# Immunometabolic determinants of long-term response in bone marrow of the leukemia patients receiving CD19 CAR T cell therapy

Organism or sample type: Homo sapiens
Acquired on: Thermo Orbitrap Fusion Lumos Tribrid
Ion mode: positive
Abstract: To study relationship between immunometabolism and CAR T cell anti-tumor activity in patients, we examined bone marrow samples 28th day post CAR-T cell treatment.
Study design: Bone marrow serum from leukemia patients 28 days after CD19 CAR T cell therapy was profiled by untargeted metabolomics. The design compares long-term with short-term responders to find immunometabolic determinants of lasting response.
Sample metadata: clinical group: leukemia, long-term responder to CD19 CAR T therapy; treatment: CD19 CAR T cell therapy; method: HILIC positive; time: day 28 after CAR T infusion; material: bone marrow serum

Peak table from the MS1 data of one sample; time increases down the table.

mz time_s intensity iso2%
135.044 220 2.8e5 -
264.173 220 2.4e5 -
296.259 220 1.8e5 -
178.290 221 9.3e5 -
228.020 221 5.5e5 -
166.097 221 4.2e5 -
168.982 221 2.8e5 -
205.134 221 2.5e5 -
146.060 221 2.2e5 -
319.284 221 1.8e5 -
95.060 221 1.2e6 -
171.149 221 4.9e5 -
508.376 221 2.4e5 -
444.223 221 2.1e5 -
491.283 221 2.0e5 -
292.118 222 2.9e5 -
424.363 222 2.0e5 -
114.091 223 1.2e6 -
219.057 223 4.7e5 -
148.097 223 3.8e5 -
184.064 223 2.5e5 -
139.123 223 8.7e5 -
139.050 224 8.7e5 -
155.101 224 6.6e5 -
136.062 224 4.3e5 -
248.128 224 4.0e5 -
246.206 224 3.1e5 -
742.537 224 2.9e5 -
113.046 224 2.5e5 -
267.084 224 2.4e5 -
234.149 224 2.3e5 -
211.993 225 3.1e5 -
268.998 225 3.9e5 -
112.087 225 3.2e5 -
534.256 225 1.8e5 -
95.060 226 1.3e6 -
260.059 226 2.3e5 -
99.055 226 4.7e5 -
200.997 226 2.1e5 -
270.243 226 2.1e5 -
